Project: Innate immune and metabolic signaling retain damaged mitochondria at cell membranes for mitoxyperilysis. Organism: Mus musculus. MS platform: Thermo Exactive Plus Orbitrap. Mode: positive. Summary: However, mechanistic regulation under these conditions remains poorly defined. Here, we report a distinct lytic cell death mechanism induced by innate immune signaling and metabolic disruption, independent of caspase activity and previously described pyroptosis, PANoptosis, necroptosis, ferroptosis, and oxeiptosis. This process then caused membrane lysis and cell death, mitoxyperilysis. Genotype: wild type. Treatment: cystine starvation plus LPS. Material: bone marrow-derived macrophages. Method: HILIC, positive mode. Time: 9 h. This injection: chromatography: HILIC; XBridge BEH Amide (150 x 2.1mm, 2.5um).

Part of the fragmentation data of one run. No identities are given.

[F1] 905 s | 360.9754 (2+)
55.9900=285
56.9740=72
57.9880=52
70.0651=38
91.9663=1000
93.9633=533
127.0324=20
129.0181=531
157.0132=33
159.0915=46
185.0809=61
225.0894=86
258.0688=257

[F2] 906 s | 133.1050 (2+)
69.0699=23
70.0732=87
86.0963=214
87.0997=1000
133.1052=30

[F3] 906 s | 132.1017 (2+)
69.0699=85
86.0963=1000
90.9031=20

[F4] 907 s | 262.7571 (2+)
69.0699=85
70.0651=363
86.0963=1000
112.8956=760
114.8929=359
178.9921=25
221.9975=220
240.0081=180

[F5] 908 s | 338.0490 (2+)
71.0370=45
112.8956=1000
114.8929=882
116.8909=109
154.0861=52
155.0897=33
182.0810=70
183.0841=65

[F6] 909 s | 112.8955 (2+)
54.1619=8
56.4873=8
60.9741=8
64.3885=9
70.0651=91
71.9402=18
74.5876=8
83.7483=9
90.0007=9
91.1706=8
96.0807=70
97.3458=8
112.8956=1000
124.8763=9

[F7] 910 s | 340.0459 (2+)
58.0653=59
71.0370=68
73.0340=127
112.8955=572
113.3832=33
114.8928=1000
116.8908=271
140.1431=49
146.0268=33
177.4173=32
196.0095=32
198.9746=35
280.8247=40
300.2434=35

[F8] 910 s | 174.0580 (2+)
58.9952=92
70.0651=156
86.0057=41
86.0963=48
86.9898=60
87.0997=84
90.9031=32
102.0371=604
105.0004=57
128.0527=1000
149.9402=37
150.9687=35
156.1018=101
174.0582=567

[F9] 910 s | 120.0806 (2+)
56.0497=10
74.0600=15
78.9845=24
91.0541=20
93.0698=58
96.9951=397
103.0541=202
115.0057=34
120.0807=1000

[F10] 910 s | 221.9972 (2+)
69.0699=146
84.0443=33
86.0963=1000
126.0549=72
138.0549=118
144.0654=44
221.9975=21
240.0080=22

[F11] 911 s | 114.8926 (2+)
55.0545=30
59.0493=63
69.0699=472
70.0651=1000
72.0807=60
73.0647=85
97.0647=119
97.0759=65
114.8929=178

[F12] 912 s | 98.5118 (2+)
53.0389=49
57.0450=95
69.0335=36
70.0651=50
72.9371=67
75.4960=60
77.9986=134
81.0334=59
87.0040=1000
90.9476=90
96.0092=161
108.9582=72
113.9636=521
131.9742=276

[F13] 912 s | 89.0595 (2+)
55.9346=87
72.0807=59
72.9370=278
74.9975=136
75.4959=183
77.9987=100
84.0027=68
84.5012=57
87.0040=1000
89.0596=355
90.9476=410
96.0092=170
99.9480=89
108.9582=303

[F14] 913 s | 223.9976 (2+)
69.0699=129
86.0963=1000
223.9978=31
242.0081=33

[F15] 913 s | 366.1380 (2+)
60.0446=311
84.0443=161
85.0283=136
91.0389=156
96.0443=170
97.0283=148
98.0599=157
126.0548=833
127.0388=122
138.0549=913
144.0654=1000
168.0654=232
186.0759=579
204.0864=146

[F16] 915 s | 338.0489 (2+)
71.0370=741
73.0340=108
80.9478=165
96.9216=98
96.9951=388
113.0710=126
148.3013=103
154.0863=588
155.0896=502
182.0810=725
183.0845=1000
256.2630=175
266.7713=103
288.4709=96

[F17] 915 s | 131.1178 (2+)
56.0497=8
58.0653=8
70.0651=14
84.0807=18
87.0916=6
88.0756=60
113.1072=18
129.1021=11
131.1178=1000

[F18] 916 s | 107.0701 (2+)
57.8481=23
63.0441=28
67.8696=23
75.8244=28
78.1571=23
79.0542=53
84.7389=23
86.6512=32
87.5588=27
89.0596=1000
96.8255=24
103.3446=24
107.0700=48
120.9299=32

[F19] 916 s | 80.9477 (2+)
59.3306=8
80.9478=1000
96.8807=9

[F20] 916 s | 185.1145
133.9778=5
177.1832=5
185.1147=1000

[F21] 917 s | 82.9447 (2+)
54.4838=6
55.0545=49
57.4593=7
57.7572=6
61.6748=6
62.0261=7
69.1664=7
69.1685=6
69.8612=7
82.9448=1000

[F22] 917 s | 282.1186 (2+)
150.0773=1000

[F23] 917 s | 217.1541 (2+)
55.0545=40
72.0807=1000
74.0600=20
118.0861=37
176.0658=31

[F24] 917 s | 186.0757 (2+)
60.0446=72
70.6964=74
76.0430=70
77.5220=71
96.0441=108
98.0598=114
126.0548=476
138.0550=1000
144.0654=881
148.6537=78
163.4665=72
168.0654=113
171.8918=81
186.0760=315

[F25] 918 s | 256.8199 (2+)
80.9478=1000
82.9448=344
138.9064=22
140.9034=21

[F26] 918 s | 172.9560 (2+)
90.9032=479
108.9137=91
126.9243=23
128.1432=134
131.9297=559
149.9403=1000
167.9509=57

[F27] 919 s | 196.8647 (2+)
80.9478=1000

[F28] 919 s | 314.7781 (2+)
80.9478=1000
82.9448=275
138.9064=52
140.9034=31

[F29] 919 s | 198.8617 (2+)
80.9478=1000
82.9448=492

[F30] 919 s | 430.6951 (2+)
80.9478=1000
82.9448=182
138.9063=127
140.9034=50
196.8649=85
198.8619=58

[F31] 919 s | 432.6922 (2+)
80.9478=1000
82.9448=405
138.9063=104
140.9034=98
196.8649=53
198.8620=109
200.8589=27

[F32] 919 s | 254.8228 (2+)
80.9478=1000
138.9064=33

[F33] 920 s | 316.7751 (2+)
80.9478=1000
82.9448=678
138.9063=30
140.9034=66

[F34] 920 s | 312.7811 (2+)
80.9478=1000
138.9064=64

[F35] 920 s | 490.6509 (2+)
80.9478=1000
82.9448=340
138.9063=177
140.9034=144
196.8649=116
198.8620=179
200.8589=34
256.8202=32

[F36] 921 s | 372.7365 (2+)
80.9478=1000
82.9448=210
138.9063=129
140.9034=63
196.8649=32
198.8620=34

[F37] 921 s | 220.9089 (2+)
80.9478=1000
104.9922=49

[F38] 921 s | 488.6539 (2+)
80.9478=1000
82.9448=146
138.9064=219
140.9034=74
196.8649=174
198.8620=101
254.8231=27
256.8202=28

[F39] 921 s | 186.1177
96.8774=8
97.9260=8
117.8876=9
145.1631=11
164.1967=10
186.1180=1000

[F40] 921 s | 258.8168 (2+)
80.9478=1000
82.9448=980
140.9034=42

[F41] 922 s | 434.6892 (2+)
80.9478=1000
82.9448=740
138.9064=65
140.9034=146
142.9005=38
196.8649=23
198.8620=105
200.8589=76

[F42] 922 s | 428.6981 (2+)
80.9478=1000
138.9063=148
196.8649=123

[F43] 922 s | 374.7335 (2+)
80.9478=1000
82.9448=518
138.9063=98
140.9034=124
198.8619=55

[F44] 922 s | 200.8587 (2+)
80.9478=512
82.9448=1000

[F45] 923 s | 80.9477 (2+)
53.9807=11
54.1184=11
59.7146=12
64.6022=12
66.5213=15
69.3452=13
80.9478=1000
84.4806=13
85.1872=12
99.3814=13

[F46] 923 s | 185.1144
51.0345=8
58.9889=11
71.9413=10
99.8988=12
185.1147=1000

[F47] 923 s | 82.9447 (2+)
50.0592=11
50.1153=11
62.1243=12
66.8679=11
68.3245=12
76.0381=11
78.8233=12
82.9448=1000

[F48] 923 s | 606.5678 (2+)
80.9477=1000
82.9447=259
138.9063=229
140.9033=125
196.8648=292
198.8618=300
200.8589=44
254.8230=119
256.8200=191
258.8170=48

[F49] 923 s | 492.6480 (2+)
80.9477=1000
82.9448=624
138.9063=144
140.9034=223
142.9005=42
196.8649=66
198.8619=202
200.8589=105
256.8202=33
258.8171=33

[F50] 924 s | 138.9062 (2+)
80.9477=1000

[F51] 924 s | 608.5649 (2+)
80.9477=1000
82.9447=437
138.9063=189
140.9033=196
142.9004=27
196.8649=213
198.8619=380
200.8589=135
254.8230=67
256.8201=210
258.8171=130

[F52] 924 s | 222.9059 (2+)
80.9478=958
82.9448=1000
104.9922=91

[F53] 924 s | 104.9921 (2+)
50.5099=751
50.7535=794
54.5968=864
58.1921=765
62.2662=747
64.4413=738
69.0970=797
72.7910=840
83.5533=933
85.4935=812
90.7876=844
93.1879=939
108.2976=942
124.4451=1000

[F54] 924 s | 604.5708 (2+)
80.9477=1000
82.9447=117
138.9063=260
140.9034=66
196.8649=380
198.8619=163
254.8230=189
256.8201=123

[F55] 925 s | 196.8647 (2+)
80.9478=1000

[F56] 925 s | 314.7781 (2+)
80.9477=1000
82.9447=263
138.9063=47
140.9033=31

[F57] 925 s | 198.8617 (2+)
80.9478=1000
82.9448=523

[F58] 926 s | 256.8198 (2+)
80.9477=1000
82.9447=337
138.9063=21
140.9033=20

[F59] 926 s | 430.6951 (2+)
80.9477=1000
82.9447=176
138.9063=128
140.9034=49
196.8649=82
198.8619=59

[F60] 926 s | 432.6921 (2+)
80.9477=1000
82.9447=424
138.9063=98
140.9034=99
196.8649=47
198.8619=94
200.8589=23

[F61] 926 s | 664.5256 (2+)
80.9477=1000
82.9447=238
138.9063=181
140.9033=86
196.8649=330
198.8619=297
200.8589=40
254.8230=225
256.8200=307
258.8171=63

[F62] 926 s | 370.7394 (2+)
80.9477=1000
138.9063=168
196.8649=60

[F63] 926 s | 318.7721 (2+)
80.9478=665
82.9448=1000
140.9034=61
142.9004=31
185.0582=20
259.1422=27

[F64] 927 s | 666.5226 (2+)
80.9477=1000
82.9447=384
138.9063=150
140.9033=133
196.8649=260
198.8619=401
200.8589=107
254.8231=148
256.8201=329
258.8171=174

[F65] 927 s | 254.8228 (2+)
80.9478=1000
138.9063=29

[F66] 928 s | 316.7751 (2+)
80.9478=1000
82.9448=671
138.9064=32
140.9034=70

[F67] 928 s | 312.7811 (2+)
80.9478=1000
138.9064=62

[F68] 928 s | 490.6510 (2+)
80.9478=1000
82.9448=352
138.9064=174
140.9034=142
196.8649=120
198.8619=168
200.8590=33
256.8202=38

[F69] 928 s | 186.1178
82.0901=13
97.9756=11
103.1069=11
112.0789=11
124.0759=14
125.1249=11
151.8911=13
186.1180=1000

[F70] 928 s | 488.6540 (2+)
80.9478=1000
82.9448=150
138.9064=217
140.9034=68
196.8649=180
198.8619=98
254.8231=25
256.8202=28

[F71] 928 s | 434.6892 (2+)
80.9478=1000
82.9448=778
138.9063=74
140.9034=147
142.9004=36
196.8649=26
198.8620=111
200.8590=75

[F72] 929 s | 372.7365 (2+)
80.9478=1000
82.9448=204
138.9064=129
140.9034=70
196.8649=38
198.8619=36

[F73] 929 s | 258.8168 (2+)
80.9478=953
82.9448=1000
140.9034=40

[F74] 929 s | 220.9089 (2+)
80.9478=1000
104.9922=49

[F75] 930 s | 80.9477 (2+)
53.2146=10
54.5157=13
56.0204=10
62.9989=11
74.8074=13
80.9478=1000
88.8603=13

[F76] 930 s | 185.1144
118.9911=14
174.9915=12
178.1843=11
185.1147=1000

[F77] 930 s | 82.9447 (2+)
53.5386=9
54.6332=9
54.8895=9
56.4650=9
82.9448=1000
96.1939=11

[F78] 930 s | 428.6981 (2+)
80.9478=1000
138.9064=146
196.8650=124

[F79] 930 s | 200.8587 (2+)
80.9478=494
82.9448=1000

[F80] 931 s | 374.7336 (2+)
80.9478=1000
82.9448=512
138.9064=97
140.9034=137
198.8620=53

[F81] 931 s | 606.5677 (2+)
80.9478=1000
82.9448=261
138.9064=233
140.9034=135
196.8650=300
198.8620=305
200.8590=43
254.8232=128
256.8202=200
258.8172=51

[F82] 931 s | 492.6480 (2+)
80.9478=1000
82.9448=620
138.9064=136
140.9034=218
142.9005=44
196.8650=73
198.8620=204
200.8590=103
256.8203=33
258.8172=33

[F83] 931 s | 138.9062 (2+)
80.9478=1000

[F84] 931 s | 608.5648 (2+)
80.9478=1000
82.9448=438
138.9064=199
140.9034=200
142.9005=27
196.8650=200
198.8620=374
200.8590=125
254.8232=66
256.8202=199
258.8172=119

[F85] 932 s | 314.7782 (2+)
80.9478=1000
82.9448=248
138.9063=44
140.9034=29

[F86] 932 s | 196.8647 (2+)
80.9478=1000

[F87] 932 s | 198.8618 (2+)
80.9478=1000
82.9448=512

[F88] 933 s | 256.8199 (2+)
80.9478=1000
82.9448=345

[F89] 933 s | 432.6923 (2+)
80.9478=1000
82.9448=414
138.9064=106
140.9034=102
196.8649=50
198.8620=103
200.8589=22

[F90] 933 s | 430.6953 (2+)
80.9478=1000
82.9448=174
138.9064=122
140.9034=47
196.8649=83
198.8620=65

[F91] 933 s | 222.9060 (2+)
80.9478=994
82.9448=1000
104.9922=102
120.0807=35
140.9035=21
